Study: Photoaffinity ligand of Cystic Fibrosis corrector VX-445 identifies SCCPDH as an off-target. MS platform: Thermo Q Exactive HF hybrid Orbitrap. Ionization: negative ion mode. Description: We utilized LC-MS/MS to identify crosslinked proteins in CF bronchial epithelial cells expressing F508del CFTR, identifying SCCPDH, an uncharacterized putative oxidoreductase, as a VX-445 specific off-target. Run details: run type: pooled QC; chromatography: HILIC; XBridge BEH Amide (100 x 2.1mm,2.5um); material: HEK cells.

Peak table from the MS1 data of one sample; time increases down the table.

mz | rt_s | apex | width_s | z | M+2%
236.759 | 1 | 1.6e5 | 1 | - | -
223.798 | 1 | 1.2e5 | 1 | - | -
221.800 | 1 | 1.0e5 | 1 | - | -
159.886 | 1 | 1.0e5 | 2 | - | -
225.796 | 1 | 7.1e4 | 2 | - | -
224.909 | 1 | 6.1e4 | 4 | - | -
161.884 | 1 | 5.9e4 | 2 | - | -
108.935 | 1 | 5.7e4 | 2 | - | -
102.902 | 1 | 5.2e4 | 2 | - | -
212.881 | 1 | 3.1e4 | 1 | - | -
163.928 | 1 | 3.8e4 | 4 | - | -
353.849 | 2 | 1.1e5 | 3 | - | -
480.794 | 2 | 6.3e4 | 4 | - | -
476.776 | 2 | 4.8e4 | 7 | - | -
324.835 | 2 | 3.3e4 | 3 | - | -
207.918 | 2 | 1.1e5 | 5 | - | -
487.768 | 2 | 2.8e4 | 8 | - | -
338.859 | 2 | 1.3e5 | 5 | - | -
337.861 | 2 | 1.1e5 | 4 | - | -
340.853 | 2 | 5.2e4 | 4 | - | -
334.864 | 2 | 1.8e5 | 4 | - | -
307.856 | 2 | 7.2e4 | 3 | - | -
484.790 | 2 | 7.4e4 | 4 | - | -
481.793 | 2 | 4.7e4 | 4 | - | -
316.801 | 2 | 4.2e4 | 4 | - | -
554.719 | 3 | 1.1e5 | 4 | - | -
147.941 | 3 | 4.2e4 | 5 | - | -
192.932 | 3 | 3.5e4 | 4 | - | -
326.830 | 3 | 2.4e5 | 4 | - | -
335.862 | 3 | 1.2e5 | 3 | - | -
308.864 | 3 | 8.4e4 | 4 | - | -
328.827 | 3 | 7.8e4 | 4 | - | -
628.721 | 3 | 6.9e4 | 4 | - | -
732.623 | 3 | 4.1e4 | 5 | - | -
483.791 | 3 | 4.9e4 | 4 | - | -
310.859 | 3 | 2.9e4 | 5 | - | -
90.010 | 6 | 4.7e4 | 1 | - | -
106.040 | 8 | 2.2e5 | 1 | - | -
106.041 | 9 | 1.9e5 | 1 | - | -
106.041 | 11 | 8.1e4 | 1 | - | -
106.041 | 14 | 8.9e4 | 1 | - | -
106.041 | 16 | 9.5e4 | 1 | - | -
106.041 | 19 | 1.1e5 | 1 | - | -
106.041 | 20 | 1.4e5 | 1 | - | -
106.041 | 22 | 1.0e5 | 1 | - | -
106.041 | 24 | 1.3e5 | 1 | - | -
106.041 | 24 | 1.0e5 | 1 | - | -
106.041 | 26 | 1.4e5 | 1 | - | -
189.858 | 27 | 5.0e4 | 66 | - | -
106.041 | 27 | 1.5e5 | 1 | - | -
106.041 | 30 | 1.6e5 | 1 | - | -
106.041 | 32 | 1.7e5 | 1 | - | -
106.041 | 34 | 2.2e5 | 1 | - | -
116.928 | 34 | 2.0e5 | 48 | - | -
106.041 | 35 | 1.1e5 | 1 | - | -
106.041 | 35 | 1.8e5 | 1 | - | -
106.041 | 42 | 1.5e5 | 2 | - | -
106.041 | 43 | 7.6e4 | 1 | - | -
106.041 | 44 | 1.8e5 | 1 | - | -
106.041 | 47 | 1.2e5 | 1 | - | -
106.041 | 49 | 1.5e5 | 1 | - | -
106.041 | 51 | 1.8e5 | 1 | - | -
106.040 | 53 | 8.3e4 | 1 | - | -
106.041 | 55 | 9.9e4 | 1 | - | -
106.041 | 58 | 8.2e4 | 1 | - | -
106.041 | 60 | 1.7e5 | 1 | - | -
106.041 | 61 | 8.7e4 | 1 | - | -
106.041 | 62 | 1.2e5 | 1 | - | -
160.841 | 64 | 1.6e5 | 54 | 1 | -
146.965 | 64 | 4.0e4 | 66 | - | -
106.041 | 65 | 1.6e5 | 1 | - | -
115.920 | 65 | 3.0e4 | 50 | - | -
164.836 | 66 | 5.1e4 | 53 | - | -
162.838 | 68 | 1.5e5 | 55 | - | -
106.041 | 69 | 9.6e4 | 1 | - | -
489.278 | 70 | 9.8e4 | 6 | 1 | -
106.040 | 71 | 7.8e4 | 1 | - | -
447.092 | 71 | 3.6e4 | 3 | - | -
485.069 | 71 | 1.5e5 | 4 | 1 | 9
589.063 | 71 | 5.8e4 | 4 | 1 | -
557.109 | 71 | 3.0e4 | 4 | - | -
825.111 | 72 | 4.3e4 | 4 | 1 | -
603.115 | 72 | 3.6e4 | 4 | 1 | -
596.228 | 72 | 9.2e4 | 4 | 1 | -
473.283 | 72 | 9.8e4 | 4 | 1 | -
403.066 | 72 | 7.8e4 | 4 | 1 | -
419.051 | 72 | 4.0e4 | 7 | - | -
421.227 | 73 | 7.9e4 | 4 | - | -
149.009 | 73 | 5.9e4 | 4 | - | -
98.949 | 73 | 5.7e4 | 4 | - | -
365.024 | 73 | 4.0e4 | 6 | - | -
250.145 | 73 | 3.3e4 | 4 | - | -
195.003 | 73 | 3.1e4 | 2 | - | -
313.079 | 73 | 2.1e5 | 4 | 1 | 16
223.028 | 73 | 1.6e5 | 9 | - | -
371.066 | 73 | 6.1e4 | 4 | - | -
91.022 | 73 | 5.6e4 | 4 | - | -
337.206 | 73 | 4.6e4 | 4 | - | -
321.211 | 73 | 4.0e4 | 3 | - | -
307.195 | 73 | 3.9e4 | 4 | - | -
